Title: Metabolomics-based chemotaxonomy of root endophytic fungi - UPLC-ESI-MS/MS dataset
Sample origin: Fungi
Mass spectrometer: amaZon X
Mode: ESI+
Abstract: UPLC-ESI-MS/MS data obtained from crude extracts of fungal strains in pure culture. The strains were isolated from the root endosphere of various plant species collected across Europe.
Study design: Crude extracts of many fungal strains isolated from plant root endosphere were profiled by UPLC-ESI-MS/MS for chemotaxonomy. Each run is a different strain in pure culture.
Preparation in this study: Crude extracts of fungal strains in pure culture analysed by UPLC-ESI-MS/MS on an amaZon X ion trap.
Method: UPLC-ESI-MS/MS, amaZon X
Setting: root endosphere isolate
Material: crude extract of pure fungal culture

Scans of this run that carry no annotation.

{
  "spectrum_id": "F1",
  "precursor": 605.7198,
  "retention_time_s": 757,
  "peak_mz": [265.085,278.022,280.303,287.064,301.957,318.998,325.023,325.961,326.875,342.962,344.928,377.034,382.022,407.960,428.021,435.171,436.209,461.147,475.241,495.134,501.087,519.144,519.287,520.035,522.067,524.991,529.142,555.178,559.128,559.867,563.210,575.253,586.162,587.247,588.296,589.324],
  "relInt": [8,5,6,11,4,9,100,39,7,8,4,9,6,9,8,4,9,6,7,5,4,11,6,6,15,8,5,4,9,6,8,9,11,14,25,22]
}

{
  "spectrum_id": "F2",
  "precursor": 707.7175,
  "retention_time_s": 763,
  "peak_mz": [286.923,350.018,364.924,365.963,371.025,415.029,447.119,452.244,462.086,486.956,489.028,490.025,491.133,513.076,514.062,525.098,530.998,535.322,557.158,592.385,607.323,624.057,645.243,646.218,651.339,652.996,661.275,663.300,688.269,688.547,689.236,689.426,690.270,691.243,693.250,705.481],
  "relInt": [4,3,5,3,7,3,3,3,6,3,100,26,7,24,20,4,6,3,3,3,3,4,21,11,5,4,7,6,3,4,69,11,52,10,27,3]
}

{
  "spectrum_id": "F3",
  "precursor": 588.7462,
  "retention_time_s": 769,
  "peak_mz": [178.959,225.147,242.178,247.102,252.178,263.096,265.038,266.162,270.078,270.304,273.062,273.990,280.102,281.154,282.162,283.158,284.041,287.959,288.879,292.147,299.210,300.104,301.060,314.991,316.078,352.116,377.024,467.233,493.305,505.075,540.272,552.202,553.218,570.298,571.083,571.399],
  "relInt": [3,4,9,9,9,8,12,6,8,3,13,3,21,4,100,18,3,4,4,3,3,83,8,5,5,3,6,3,3,28,8,5,5,33,3,12]
}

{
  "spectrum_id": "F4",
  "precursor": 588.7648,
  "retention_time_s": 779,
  "peak_mz": [194.960,222.832,224.209,261.051,264.135,265.145,281.029,282.126,288.865,300.176,301.111,303.959,309.178,317.147,354.927,413.178,425.239,449.022,469.212,474.305,505.191,506.146,518.397,519.459,533.771,545.522,551.553,552.182,553.086,554.242,559.179,569.359,570.150,570.311,571.203,572.085],
  "relInt": [9,8,27,10,79,10,46,49,11,100,15,21,46,9,11,16,11,19,64,20,11,8,16,42,17,13,56,38,12,14,24,17,25,15,53,36]
}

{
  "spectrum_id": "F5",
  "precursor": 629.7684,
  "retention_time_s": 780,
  "peak_mz": [205.839,214.115,223.084,264.147,302.928,304.022,318.149,324.947,333.178,362.927,375.023,389.022,403.897,412.980,429.032,429.931,430.179,432.896,457.179,464.991,472.240,489.186,514.150,515.084,516.029,517.085,529.209,560.156,563.459,569.366,584.963,598.241,610.178,611.165,611.405,612.584],
  "relInt": [5,3,3,4,4,8,2,4,3,4,17,5,7,10,4,10,4,3,5,6,3,7,12,7,100,33,6,3,5,6,6,5,3,4,10,3]
}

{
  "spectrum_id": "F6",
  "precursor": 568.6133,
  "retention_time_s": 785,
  "peak_mz": [173.085,191.079,250.121,262.180,280.121,281.111,282.116,283.044,283.270,284.202,298.264,303.178,311.158,312.072,312.271,313.316,317.866,352.053,387.053,404.891,430.398,486.990,507.053,507.310,509.220,515.280,520.276,524.866,525.183,526.428,532.168,549.178,550.233,550.446,551.147,551.344],
  "relInt": [3,5,7,6,100,22,12,5,8,18,3,5,23,14,4,12,9,3,3,5,4,4,5,3,3,3,5,3,3,3,4,3,15,3,10,4]
}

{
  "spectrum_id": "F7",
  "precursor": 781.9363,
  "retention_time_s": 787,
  "peak_mz": [273.209,324.953,340.944,480.234,491.116,499.315,501.256,502.257,503.094,525.231,526.184,527.193,555.085,575.346,576.460,597.431,598.348,599.404,617.297,618.155,619.222,698.123,699.358,700.340,701.276,736.182,740.550,748.339,757.461,763.288,769.084],
  "relInt": [2,4,3,5,6,3,38,7,2,43,8,4,3,6,2,27,8,3,8,10,9,4,100,46,22,2,2,3,3,4,4]
}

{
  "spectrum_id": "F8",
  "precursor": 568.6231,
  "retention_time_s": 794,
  "peak_mz": [215.022,268.209,274.115,280.084,281.178,283.086,283.240,284.097,284.334,297.022,298.332,311.258,312.254,313.209,326.927,343.147,346.178,360.898,405.803,432.930,455.959,478.383,485.018,485.242,486.679,490.052,512.678,549.177,550.397,550.620,551.313,560.688,566.334],
  "relInt": [60,29,17,100,42,77,19,29,69,21,19,90,62,22,11,28,35,51,21,11,23,28,6,26,28,14,19,21,52,39,78,37,27]
}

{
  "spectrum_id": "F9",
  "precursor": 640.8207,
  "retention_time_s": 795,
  "peak_mz": [199.053,265.928,283.141,284.136,302.990,318.960,333.022,350.962,355.959,358.928,359.119,370.148,375.113,385.115,386.991,393.053,424.174,443.073,488.334,496.178,523.053,533.085,539.146,554.146,557.059,558.136,559.125,579.459,584.147,593.243,595.209,622.593,623.119,623.465,623.841,625.553],
  "relInt": [12,16,100,32,39,13,43,22,17,23,15,17,18,22,32,14,58,15,14,18,33,28,12,11,31,20,14,12,20,28,19,36,15,17,13,15]
}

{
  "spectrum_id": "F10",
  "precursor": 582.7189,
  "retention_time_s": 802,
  "peak_mz": [175.030,202.978,204.986,221.085,232.953,252.178,259.088,260.045,264.153,273.868,276.135,277.140,287.882,288.970,294.144,295.142,298.076,311.164,312.161,322.009,479.137,505.165,523.229,546.260,547.249,548.262,564.295,565.199],
  "relInt": [2,2,3,2,3,3,11,4,7,2,7,9,2,3,100,21,5,4,3,3,6,2,3,11,10,6,21,6]
}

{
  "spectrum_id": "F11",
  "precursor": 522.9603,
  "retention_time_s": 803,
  "peak_mz": [264.928,268.178,270.182,271.256,272.140,276.022,296.229,298.208,299.222,311.053,324.741,354.115,439.084,441.022,445.147,460.928,485.459,503.084,506.022,518.929],
  "relInt": [2,3,70,10,3,4,7,100,17,3,3,2,2,2,2,3,2,3,3,4]
}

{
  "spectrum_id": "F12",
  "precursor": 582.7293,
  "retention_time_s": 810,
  "peak_mz": [205.816,222.866,242.772,259.209,264.113,265.134,276.177,277.152,288.022,294.155,294.997,298.191,304.052,304.847,311.107,330.147,333.146,343.931,351.834,371.035,384.053,431.053,444.261,469.047,491.241,500.959,528.303,539.189,539.567,547.159,549.178,550.240,563.209,564.306,565.475,566.305],
  "relInt": [8,8,12,22,14,37,13,24,15,100,23,38,10,9,24,10,13,13,10,30,8,8,19,21,16,11,28,53,13,30,15,15,9,34,10,20]
}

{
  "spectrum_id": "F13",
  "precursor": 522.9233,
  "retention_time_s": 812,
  "peak_mz": [248.208,270.199,271.090,272.210,286.865,297.147,298.065,298.325,299.155,303.022,316.928,318.835,327.053,342.146,383.026,395.051,396.052,421.929,441.522,444.115,453.148,476.049,479.209,504.209,505.303,511.270],
  "relInt": [4,100,29,6,7,9,36,26,47,3,11,6,5,3,18,5,4,6,12,5,9,31,6,6,9,4]
}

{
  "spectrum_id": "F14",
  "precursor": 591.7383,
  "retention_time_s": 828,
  "peak_mz": [177.005,189.025,190.137,195.114,196.022,201.073,204.147,204.997,206.772,207.092,215.027,216.874,217.039,219.053,220.053,229.057,232.050,233.051,234.101,238.116,247.057,257.244,259.102,260.056,261.087,285.077,286.148,303.094,304.106,307.084,406.491,437.960,478.209,510.053,573.164,574.492],
  "relInt": [6,22,6,3,3,8,3,17,4,21,5,7,4,5,3,11,4,18,6,3,8,4,50,5,3,18,6,100,27,4,4,4,7,5,6,6]
}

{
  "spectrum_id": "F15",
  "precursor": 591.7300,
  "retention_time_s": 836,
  "peak_mz": [188.915,189.151,192.865,200.837,205.055,207.032,233.125,259.132,259.990,260.959,263.147,273.107,285.155,285.991,301.959,303.141,326.966,339.147,351.365,356.928,371.053,384.992,386.940,396.866,428.984,435.147,439.993,467.047,505.155,507.021,507.897,510.241,547.115,548.365,573.190,574.335],
  "relInt": [32,38,25,22,30,49,19,32,39,19,41,39,58,29,18,100,30,69,25,29,28,28,56,45,53,61,30,34,36,21,32,30,38,37,48,29]
}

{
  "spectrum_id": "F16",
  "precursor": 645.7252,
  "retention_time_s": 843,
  "peak_mz": [245.928,274.928,280.940,287.053,309.115,328.993,330.897,332.961,347.053,357.023,364.991,402.959,418.992,450.897,451.087,459.084,462.084,489.182,519.085,531.272,533.272,539.365,545.364,546.196,556.147,562.867,563.242,564.109,564.306,565.060,569.271,583.085,601.240,627.272,628.326,629.302],
  "relInt": [39,22,23,53,31,44,30,40,35,50,31,36,33,20,20,18,26,24,54,88,25,32,43,33,19,28,64,45,44,100,30,51,27,64,38,19]
}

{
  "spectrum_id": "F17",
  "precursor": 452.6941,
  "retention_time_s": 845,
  "peak_mz": [172.087,232.960,310.328,312.206,313.242],
  "relInt": [20,3,13,100,14]
}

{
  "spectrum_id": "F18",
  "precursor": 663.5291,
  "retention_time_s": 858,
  "peak_mz": [234.022,246.959,277.066,283.154,303.085,303.928,324.953,325.997,332.960,405.128,406.053,442.147,451.084,467.085,481.022,490.116,492.303,499.176,515.115,529.335,549.176,551.222,551.990,577.428,580.928,581.191,583.393,602.429,604.085,607.274,608.398,632.366,645.506,646.610,647.428,661.304],
  "relInt": [5,10,19,12,5,14,100,24,11,11,7,6,14,7,13,14,9,4,6,13,34,24,9,7,12,4,13,8,9,17,32,3,5,10,7,8]
}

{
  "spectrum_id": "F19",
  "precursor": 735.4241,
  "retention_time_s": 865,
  "peak_mz": [284.835,376.897,385.048,386.066,442.022,454.303,462.991,500.272,500.975,501.185,502.117,503.206,516.272,518.257,519.086,520.024,520.192,520.379,521.109,522.300,534.172,549.459,551.834,626.240,633.147,636.254,652.994,653.309,653.748,654.311,654.910,655.291,656.553,716.397,732.459,733.397],
  "relInt": [3,4,16,22,5,7,4,5,14,37,38,11,3,4,14,40,28,5,6,10,14,8,6,8,4,7,4,11,13,100,5,47,6,10,6,3]
}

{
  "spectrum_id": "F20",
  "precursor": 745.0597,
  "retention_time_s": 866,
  "peak_mz": [607.354,608.306,609.296,663.396,664.349,665.361,735.030,743.428],
  "relInt": [13,9,3,100,39,9,2,2]
}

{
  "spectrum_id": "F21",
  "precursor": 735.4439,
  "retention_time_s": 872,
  "peak_mz": [248.896,294.861,312.270,313.023,324.927,366.988,389.029,430.928,435.238,450.021,458.991,477.084,489.208,502.331,504.306,519.156,520.021,534.158,547.959,559.236,561.428,579.585,595.178,626.319,634.054,652.553,653.214,653.593,653.697,654.292,654.536,655.303,663.180,671.392,675.395,733.442],
  "relInt": [16,5,7,22,9,21,35,15,50,22,25,27,10,4,43,42,7,7,22,4,32,16,73,26,33,35,29,9,5,92,15,23,17,5,7,100]
}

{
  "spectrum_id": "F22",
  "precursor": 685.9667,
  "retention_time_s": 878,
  "peak_mz": [330.835,340.927,351.959,383.048,404.997,487.303,490.124,490.959,515.132,515.414,535.334,585.396,603.116,604.177,605.366,615.236,640.366,641.345,645.553,648.605,653.378,658.316,666.554,666.730,667.471,667.671],
  "relInt": [14,10,14,4,38,23,5,13,100,9,16,6,20,12,32,5,17,17,60,27,45,8,97,13,25,43]
}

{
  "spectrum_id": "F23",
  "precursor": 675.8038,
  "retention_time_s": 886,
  "peak_mz": [211.928,250.147,264.116,282.085,285.896,298.803,335.116,392.022,394.178,405.147,408.147,418.971,435.147,453.147,463.022,467.178,481.053,489.176,541.263,542.254,551.084,555.241,559.396,586.334,592.155,593.206,594.174,595.955,601.210,605.123,617.301,657.341,658.272,658.673,659.428,674.276],
  "relInt": [13,9,7,7,8,9,10,12,9,9,16,87,17,21,7,21,25,7,100,62,11,23,9,29,45,18,7,6,13,18,6,41,7,6,17,46]
}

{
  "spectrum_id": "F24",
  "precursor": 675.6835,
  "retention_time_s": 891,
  "peak_mz": [288.330,335.866,336.893,339.084,349.928,382.927,392.934,393.080,418.862,419.192,463.022,468.020,490.209,513.210,517.209,541.172,542.177,542.431,548.491,561.084,563.163,574.424,587.209,589.397,592.397,593.240,594.114,605.268,615.428,656.397,657.126,658.378],
  "relInt": [3,23,2,14,10,4,25,12,38,12,23,5,11,11,3,100,7,21,23,8,24,3,27,17,18,6,4,2,29,17,34,41]
}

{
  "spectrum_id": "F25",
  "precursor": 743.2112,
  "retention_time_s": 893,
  "peak_mz": [569.304,607.205,607.372,608.297,662.688,663.409,664.076,664.398,665.231,665.410,675.460,695.275,741.708],
  "relInt": [2,12,2,5,5,100,5,35,5,5,3,3,3]
}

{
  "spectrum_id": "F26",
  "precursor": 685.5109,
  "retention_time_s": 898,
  "peak_mz": [265.114,316.861,331.051,358.392,370.989,404.865,405.056,428.364,489.180,490.959,515.210,516.083,520.772,542.302,547.177,555.270,603.150,603.356,604.205,604.399,615.495,616.388,617.511,630.495,645.210,648.647,649.611,666.608,667.360,667.650,667.966,668.480,669.135],
  "relInt": [5,5,7,3,8,18,21,6,13,24,37,10,24,7,10,10,28,39,10,19,59,74,21,29,13,16,5,100,4,13,9,2,47]
}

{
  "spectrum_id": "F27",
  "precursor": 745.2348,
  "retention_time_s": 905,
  "peak_mz": [271.050,323.021,432.959,447.022,466.772,470.865,490.332,505.243,569.647,571.330,585.334,589.086,599.365,608.119,608.356,609.210,619.399,632.303,632.560,642.178,643.117,649.209,661.151,661.481,664.367,665.353,666.429,666.942,667.230,667.555,675.459,701.459,707.491,711.568,729.183,743.460],
  "relInt": [36,11,11,15,27,11,5,19,13,22,9,14,6,6,26,9,25,8,5,25,15,16,10,10,100,46,7,26,25,8,11,15,17,20,5,13]
}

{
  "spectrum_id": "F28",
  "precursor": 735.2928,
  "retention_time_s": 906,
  "peak_mz": [340.865,350.178,391.960,462.209,463.101,466.053,474.116,474.897,477.240,503.209,521.125,534.241,560.616,577.553,579.147,589.303,592.360,595.240,603.085,622.365,636.120,637.303,651.960,652.372,652.521,654.308,655.359,674.440,676.340,677.559,679.396,689.254,691.304,692.336,719.429,733.616],
  "relInt": [9,4,5,6,16,5,10,13,11,16,5,5,6,26,7,6,16,12,10,5,6,6,7,12,7,100,22,17,15,6,5,8,12,5,13,15]
}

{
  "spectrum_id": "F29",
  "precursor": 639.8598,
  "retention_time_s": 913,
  "peak_mz": [258.767,261.928,282.052,302.959,323.115,337.084,359.017,359.955,381.176,382.053,382.274,405.178,418.880,445.054,457.057,457.242,458.116,484.962,513.083,530.835,553.173,553.991,571.317,592.354,593.112,605.334,623.236,623.498,638.333],
  "relInt": [6,15,9,12,46,27,100,5,11,11,17,16,14,12,13,5,24,16,7,10,19,27,79,2,4,17,12,9,15]
}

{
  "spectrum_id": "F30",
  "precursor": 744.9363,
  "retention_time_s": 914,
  "peak_mz": [302.959,434.992,461.898,464.053,465.240,466.897,488.272,489.280,530.147,531.303,549.178,561.210,562.085,573.141,599.334,600.584,607.272,608.333,643.428,646.306,660.304,660.962,661.218,663.146,663.485,664.410,665.371,667.243,667.627,676.335,695.336,696.335,699.365,714.584,724.211,727.417],
  "relInt": [7,26,17,16,15,9,16,13,8,17,12,11,8,11,9,7,11,10,9,13,11,20,8,7,8,100,21,27,7,8,8,9,10,13,19,10]
}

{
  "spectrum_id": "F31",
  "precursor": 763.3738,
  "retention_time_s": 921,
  "peak_mz": [411.112,413.102,414.149,529.254,530.242,531.210,543.137,545.049,545.317,546.040,546.321,547.251,548.264,549.427,561.151,562.251,663.554,665.386,680.870,681.327,682.336,683.300,757.400,758.473],
  "relInt": [2,26,9,89,32,7,4,2,3,2,5,71,28,3,5,3,4,2,12,100,44,13,4,3]
}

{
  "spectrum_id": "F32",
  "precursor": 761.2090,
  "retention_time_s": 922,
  "peak_mz": [413.140,414.147,529.253,530.245,543.246,545.215,546.215,547.229,548.238,561.230,680.780,681.339,681.866,682.325],
  "relInt": [34,4,78,21,5,4,3,56,10,8,8,100,3,20]
}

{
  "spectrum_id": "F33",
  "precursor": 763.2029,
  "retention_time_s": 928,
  "peak_mz": [276.896,396.178,398.022,414.088,477.024,481.364,491.147,521.057,529.295,529.725,530.232,530.466,531.210,543.334,545.240,546.187,547.305,548.000,548.224,549.158,563.242,621.241,650.240,663.422,680.366,681.305,681.800,682.316,683.001,683.503,717.430,736.177,744.618,745.336],
  "relInt": [3,9,6,24,4,5,8,8,38,6,34,16,11,17,11,12,30,11,12,14,5,6,5,7,15,6,12,100,9,20,3,3,10,5]
}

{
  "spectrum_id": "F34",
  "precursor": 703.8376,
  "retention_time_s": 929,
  "peak_mz": [338.895,339.958,390.083,418.022,418.891,422.177,432.955,436.928,447.206,448.682,456.021,502.960,518.209,530.240,533.242,551.303,562.302,563.377,564.534,569.079,573.582,577.303,590.116,600.239,619.304,620.002,620.308,621.364,622.147,623.459,624.024,645.397,673.208,684.365,690.553,702.207],
  "relInt": [17,10,13,26,63,11,7,40,89,8,8,90,19,15,35,71,9,63,39,7,12,39,40,9,51,100,80,67,71,53,42,22,14,25,45,10]
}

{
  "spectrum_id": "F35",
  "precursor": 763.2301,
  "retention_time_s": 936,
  "peak_mz": [413.053,413.985,447.083,483.108,493.066,500.269,506.210,509.118,529.178,532.990,547.268,548.178,548.256,562.240,664.397,681.272,681.599,681.784,682.403,683.086,683.340,684.119,684.477,761.301],
  "relInt": [8,3,2,8,3,8,6,2,5,4,10,19,5,3,4,8,17,10,100,2,22,12,4,4]
}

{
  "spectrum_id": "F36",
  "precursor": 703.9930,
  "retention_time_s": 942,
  "peak_mz": [256.939,262.983,263.896,281.022,284.960,285.834,377.130,391.210,397.003,418.987,420.031,420.906,435.178,448.072,475.147,497.273,525.240,529.241,563.435,564.428,569.245,569.382,570.248,578.147,617.240,619.991,620.493,621.370,622.309,622.533,623.169,657.931,685.390],
  "relInt": [12,19,3,3,11,3,4,2,6,100,13,2,5,4,4,4,3,6,3,3,96,22,25,2,2,7,4,9,5,2,13,2,11]
}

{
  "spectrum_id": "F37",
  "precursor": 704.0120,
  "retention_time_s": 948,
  "peak_mz": [258.085,262.888,263.057,350.241,418.955,419.991,423.147,435.020,525.241,563.398,569.271,577.302,579.272,621.411,662.552],
  "relInt": [11,7,3,8,28,8,17,3,8,7,100,4,12,9,5]
}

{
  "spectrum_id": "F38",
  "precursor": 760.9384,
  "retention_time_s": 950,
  "peak_mz": [561.195,663.281,680.656,681.378,681.929,682.361,683.360],
  "relInt": [4,2,2,100,2,36,12]
}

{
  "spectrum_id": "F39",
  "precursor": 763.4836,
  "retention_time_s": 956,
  "peak_mz": [250.991,425.928,479.209,505.396,561.209,561.622,562.430,563.085,611.306,642.365,680.645,681.273,681.604,681.981,682.374,683.336,683.543,684.459,691.493,761.366],
  "relInt": [4,2,5,4,4,5,4,8,11,6,2,24,25,13,100,37,7,3,4,5]
}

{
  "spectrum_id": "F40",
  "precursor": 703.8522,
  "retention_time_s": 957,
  "peak_mz": [264.928,284.896,301.991,339.084,349.986,363.069,377.960,386.188,414.178,418.844,419.019,419.905,422.835,425.066,447.145,449.833,455.084,475.054,503.270,517.210,531.241,544.423,563.369,564.302,569.253,571.146,573.272,619.553,620.246,623.180,623.680,635.338,666.494,667.643,686.334,687.491],
  "relInt": [14,35,19,20,5,17,44,51,25,39,25,14,100,92,31,11,16,15,11,24,15,5,59,52,47,20,19,48,30,36,21,12,17,4,24,11]
}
